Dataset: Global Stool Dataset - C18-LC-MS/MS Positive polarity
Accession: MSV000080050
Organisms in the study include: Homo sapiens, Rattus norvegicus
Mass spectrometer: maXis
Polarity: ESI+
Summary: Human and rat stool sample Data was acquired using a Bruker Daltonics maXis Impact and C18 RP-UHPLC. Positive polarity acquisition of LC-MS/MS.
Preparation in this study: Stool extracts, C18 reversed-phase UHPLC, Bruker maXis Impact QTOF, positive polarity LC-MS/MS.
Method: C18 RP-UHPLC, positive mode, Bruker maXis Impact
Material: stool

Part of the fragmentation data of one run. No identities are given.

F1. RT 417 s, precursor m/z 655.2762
m/z 655.2746 (I=999), m/z 591.3021 (I=64)
m/z 457.1963 (I=62), m/z 409.1847 (I=62)
m/z 386.1386 (I=61), m/z 369.1882 (I=60)
m/z 367.1654 (I=71), m/z 347.1093 (I=63)
m/z 344.1686 (I=61), m/z 343.1604 (I=69)
m/z 325.1529 (I=115), m/z 313.1494 (I=142)
m/z 303.1722 (I=93), m/z 302.1558 (I=60)
m/z 301.1536 (I=134), m/z 289.1542 (I=76)
m/z 193.0998 (I=61), m/z 192.1031 (I=60)
m/z 189.0827 (I=59), m/z 180.1005 (I=116)
m/z 166.0854 (I=159), m/z 123.1173 (I=63)

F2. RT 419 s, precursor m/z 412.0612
m/z 412.0590 (I=999), m/z 394.0501 (I=40)
m/z 393.0542 (I=122), m/z 392.0517 (I=744)
m/z 334.0872 (I=60), m/z 333.0846 (I=348)
m/z 332.0755 (I=129), m/z 331.0688 (I=131)
m/z 330.0623 (I=45), m/z 329.0745 (I=25)
m/z 328.0550 (I=29), m/z 315.0733 (I=22)
m/z 314.0800 (I=28), m/z 313.0776 (I=128)
m/z 312.0700 (I=107), m/z 311.0622 (I=38)
m/z 287.0786 (I=69), m/z 286.0702 (I=48)
m/z 269.0871 (I=22), m/z 268.0786 (I=23)
m/z 267.0719 (I=43), m/z 249.0811 (I=32)

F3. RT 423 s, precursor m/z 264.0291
m/z 262.0727 (I=340), m/z 259.0558 (I=270)
m/z 253.0220 (I=235), m/z 252.0363 (I=227)
m/z 247.0684 (I=314), m/z 244.0156 (I=999)
m/z 218.0766 (I=195), m/z 217.0772 (I=422)
m/z 216.0665 (I=460), m/z 204.0258 (I=251)
m/z 195.0229 (I=469), m/z 191.0681 (I=361)
m/z 190.0659 (I=394), m/z 186.0175 (I=326)
m/z 182.0389 (I=206), m/z 182.0187 (I=291)
m/z 178.0648 (I=209), m/z 157.0249 (I=305)
m/z 149.0972 (I=188), m/z 119.9464 (I=199)
m/z 118.9312 (I=483), m/z 102.9406 (I=232)

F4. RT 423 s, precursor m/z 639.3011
m/z 639.2982 (I=97), m/z 516.2333 (I=96)
m/z 432.1804 (I=95), m/z 431.1798 (I=322)
m/z 430.1651 (I=102), m/z 429.1649 (I=157)
m/z 413.1700 (I=106), m/z 412.0568 (I=214)
m/z 401.1686 (I=59), m/z 346.1455 (I=67)
m/z 345.1443 (I=79), m/z 330.1538 (I=41)
m/z 329.1483 (I=52), m/z 328.1411 (I=53)
m/z 303.1670 (I=97), m/z 302.1588 (I=175)
m/z 301.1537 (I=999), m/z 289.1496 (I=55)
m/z 287.1354 (I=49), m/z 180.1010 (I=157)
m/z 166.0863 (I=42), m/z 124.0757 (I=43)

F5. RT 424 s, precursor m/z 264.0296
m/z 262.0801 (I=541), m/z 255.0762 (I=328)
m/z 253.0206 (I=793), m/z 247.0659 (I=346)
m/z 244.0150 (I=409), m/z 239.0525 (I=517)
m/z 239.0299 (I=545), m/z 235.0661 (I=314)
m/z 231.0739 (I=405), m/z 229.0136 (I=297)
m/z 220.0161 (I=471), m/z 217.0751 (I=444)
m/z 216.0626 (I=556), m/z 195.0190 (I=999)
m/z 190.0629 (I=471), m/z 189.0143 (I=503)
m/z 180.0103 (I=297), m/z 177.0104 (I=423)
m/z 168.0031 (I=437), m/z 135.1210 (I=370)
m/z 118.9337 (I=814), m/z 102.9402 (I=342)

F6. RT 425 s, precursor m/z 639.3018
m/z 639.2958 (I=215), m/z 637.2862 (I=211)
m/z 636.1561 (I=88), m/z 517.2294 (I=166)
m/z 516.2313 (I=242), m/z 514.2130 (I=75)
m/z 432.1822 (I=103), m/z 431.1793 (I=367)
m/z 430.1665 (I=119), m/z 429.1663 (I=499)
m/z 413.1698 (I=158), m/z 412.0560 (I=448)
m/z 371.1635 (I=90), m/z 329.1491 (I=165)
m/z 328.1392 (I=125), m/z 303.1690 (I=94)
m/z 303.1335 (I=90), m/z 302.1565 (I=256)
m/z 301.1530 (I=999), m/z 289.1527 (I=82)
m/z 209.1276 (I=89), m/z 180.1021 (I=164)

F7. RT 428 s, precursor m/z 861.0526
m/z 861.0474 (I=87), m/z 591.3154 (I=120)
m/z 585.2722 (I=89), m/z 558.3076 (I=90)
m/z 504.0340 (I=94), m/z 487.0233 (I=173)
m/z 486.0237 (I=999), m/z 469.0049 (I=96)
m/z 468.0144 (I=295), m/z 450.0020 (I=270)
m/z 437.1997 (I=112), m/z 424.0215 (I=124)
m/z 414.3010 (I=100), m/z 413.3066 (I=114)
m/z 412.0578 (I=172), m/z 370.2043 (I=214)
m/z 303.1677 (I=204), m/z 301.1540 (I=151)
m/z 291.1705 (I=94), m/z 234.1069 (I=106)
m/z 223.1302 (I=87), m/z 189.1616 (I=138)

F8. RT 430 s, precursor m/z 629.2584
m/z 627.2848 (I=218), m/z 392.1983 (I=231)
m/z 345.1442 (I=348), m/z 339.1622 (I=216)
m/z 338.2205 (I=257), m/z 333.1418 (I=669)
m/z 315.1364 (I=415), m/z 303.1021 (I=199)
m/z 299.1370 (I=266), m/z 298.1266 (I=222)
m/z 297.1243 (I=999), m/z 289.1487 (I=190)
m/z 282.0942 (I=199), m/z 280.1176 (I=229)
m/z 279.1117 (I=724), m/z 255.1084 (I=202)
m/z 253.1329 (I=820), m/z 251.1157 (I=188)
m/z 166.0859 (I=374), m/z 160.1185 (I=213)
m/z 146.0573 (I=394), m/z 120.0808 (I=211)

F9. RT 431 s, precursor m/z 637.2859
m/z 637.2878 (I=198), m/z 517.2297 (I=67)
m/z 516.2314 (I=211), m/z 432.1845 (I=76)
m/z 431.1802 (I=252), m/z 430.1636 (I=68)
m/z 429.1649 (I=404), m/z 413.1708 (I=85)
m/z 412.0548 (I=82), m/z 345.1426 (I=58)
m/z 329.1485 (I=154), m/z 328.1382 (I=87)
m/z 303.1339 (I=74), m/z 302.1555 (I=129)
m/z 301.1543 (I=999), m/z 289.1523 (I=83)
m/z 288.1447 (I=91), m/z 257.1296 (I=105)
m/z 209.1256 (I=54), m/z 207.1113 (I=74)
m/z 192.0993 (I=58), m/z 180.1015 (I=65)

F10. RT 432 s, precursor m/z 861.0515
m/z 738.3621 (I=130), m/z 591.3112 (I=105)
m/z 584.2490 (I=96), m/z 573.2194 (I=106)
m/z 504.0305 (I=219), m/z 487.0236 (I=104)
m/z 486.0237 (I=999), m/z 468.0184 (I=454)
m/z 453.1572 (I=100), m/z 451.1791 (I=145)
m/z 450.9997 (I=117), m/z 450.3098 (I=98)
m/z 450.0039 (I=240), m/z 448.2158 (I=125)
m/z 442.0302 (I=100), m/z 427.2395 (I=121)
m/z 424.0211 (I=162), m/z 412.0549 (I=533)
m/z 397.3067 (I=136), m/z 370.2051 (I=108)
m/z 271.2031 (I=136), m/z 180.1028 (I=127)

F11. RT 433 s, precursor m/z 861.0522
m/z 767.9622 (I=135), m/z 611.2975 (I=135)
m/z 591.3193 (I=135), m/z 590.3002 (I=133)
m/z 544.2789 (I=133), m/z 486.0224 (I=999)
m/z 450.6939 (I=142), m/z 450.0080 (I=184)
m/z 447.2613 (I=144), m/z 413.3104 (I=150)
m/z 413.2728 (I=147), m/z 413.0578 (I=200)
m/z 412.0597 (I=310), m/z 393.2740 (I=139)
m/z 375.0981 (I=131), m/z 365.1707 (I=150)
m/z 343.1625 (I=219), m/z 289.1515 (I=197)
m/z 184.0786 (I=131), m/z 180.1017 (I=142)
m/z 166.0863 (I=147), m/z 155.0683 (I=136)

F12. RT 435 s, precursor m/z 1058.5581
m/z 621.2925 (I=55), m/z 616.3177 (I=51)
m/z 615.3141 (I=100), m/z 595.3277 (I=50)
m/z 594.3338 (I=57), m/z 593.3266 (I=135)
m/z 592.3212 (I=311), m/z 592.1577 (I=58)
m/z 591.3159 (I=999), m/z 590.2245 (I=51)
m/z 589.3176 (I=55), m/z 583.2418 (I=51)
m/z 526.5491 (I=49), m/z 500.7201 (I=55)
m/z 467.2409 (I=88), m/z 423.2161 (I=49)
m/z 416.1957 (I=58), m/z 404.1152 (I=70)
m/z 343.1658 (I=163), m/z 303.1734 (I=55)
m/z 297.1326 (I=53), m/z 180.1013 (I=68)
